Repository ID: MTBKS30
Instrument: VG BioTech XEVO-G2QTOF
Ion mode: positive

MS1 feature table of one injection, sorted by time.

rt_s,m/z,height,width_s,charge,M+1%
160,182.986,4.9e2,2,-,-
160,801.112,3.1e2,1,-,-
161,202.953,5.7e2,2,-,-
161,803.124,6.3e2,2,1,48
161,710.189,4.4e2,1,-,-
161,342.073,3.2e2,1,-,-
161,158.004,4.9e2,2,-,-
161,112.018,3.2e2,0,-,-
162,341.064,6.8e2,3,-,-
162,706.163,6.8e2,1,-,-
162,706.172,8.4e2,3,-,-
162,721.155,4.0e2,2,-,-
162,709.181,7.6e2,1,1,49
162,202.951,6.7e2,7,-,-
162,708.174,4.3e2,1,-,-
162,182.986,3.6e2,1,-,-
163,710.199,5.8e2,1,1,21
163,341.069,4.0e2,1,-,-
163,706.176,5.6e2,1,-,-
163,177.056,3.3e2,1,-,-
164,706.160,3.1e2,0,-,-
164,186.958,7.8e2,1,-,-
164,355.105,4.3e2,1,-,-
164,705.180,4.8e2,2,-,-
164,710.192,3.4e2,2,-,-
165,709.215,4.0e2,1,-,-
165,154.990,3.3e2,1,-,-
165,307.170,6.4e2,3,-,-
165,171.991,5.2e2,2,-,-
165,111.020,5.6e2,2,-,-
165,515.111,3.3e2,1,1,28
166,169.974,4.6e2,1,-,-
166,707.191,4.3e2,1,-,-
166,803.147,3.3e2,1,-,-
166,158.005,4.1e2,2,-,-
166,710.194,3.2e2,2,-,-
166,707.161,3.0e2,1,-,-
167,705.160,5.8e2,1,1,50
167,171.993,4.8e2,7,-,-
167,803.134,3.5e2,1,-,-
168,707.180,6.8e2,2,-,-
168,355.100,5.1e2,4,-,-
168,146.060,5.5e2,2,-,-
168,186.954,6.6e2,1,-,-
168,113.964,3.9e2,3,-,-
168,158.003,5.7e2,3,-,-
168,128.950,8.1e2,12,-,-
168,202.949,4.0e2,0,-,-
168,565.237,3.8e2,2,1,41
169,192.064,4.0e2,2,-,-
169,710.203,3.6e2,2,-,-
169,709.188,6.9e2,1,-,-
169,660.167,3.6e2,1,-,-
170,182.988,3.4e2,1,-,-
170,660.180,3.3e2,2,-,-
170,190.085,6.4e2,2,-,-
170,708.180,3.5e2,1,-,-
171,692.157,3.2e2,1,-,-
171,341.089,3.1e2,1,-,-
171,179.033,5.8e2,2,-,-
171,174.091,3.1e2,2,-,-
171,199.987,3.2e2,1,-,-
171,182.985,4.5e2,1,-,-
171,190.086,7.2e2,5,-,-
171,130.065,4.1e2,1,-,-
171,710.212,6.2e2,1,-,-
171,710.189,7.5e2,1,-,-
171,658.161,5.0e2,1,1,32
171,202.952,4.6e2,4,-,-
172,708.190,7.3e2,2,-,-
172,660.170,4.7e2,1,-,-
172,517.137,3.8e2,3,-,-
172,182.987,3.5e2,1,-,-
172,154.992,3.3e2,1,-,-
172,658.151,5.3e2,2,-,-
172,341.069,3.4e2,1,-,-
172,706.165,7.7e2,1,-,-
172,692.195,3.7e2,2,-,-
173,177.053,3.6e2,2,-,-
173,516.121,5.6e2,4,-,-
173,266.157,8.2e2,3,-,-
173,658.143,3.5e2,1,-,-
173,182.985,3.8e2,4,-,-
173,487.133,3.5e2,2,-,-
173,283.175,3.3e2,2,-,-
173,355.098,3.1e2,2,-,-
173,487.126,4.0e2,4,-,-
173,242.139,4.0e2,2,-,-
173,169.972,3.5e2,1,-,-
174,708.197,5.5e2,2,-,-
174,355.104,3.7e2,3,-,-
174,130.062,3.2e2,1,-,-
174,174.094,3.2e2,3,-,-
174,531.113,3.1e2,5,-,-
174,723.176,5.5e2,3,1,49
174,692.171,3.7e2,1,-,-
174,721.169,3.6e2,1,-,-
174,177.055,4.2e2,1,-,-
175,706.173,7.3e2,4,-,-
175,721.154,5.5e2,1,-,-
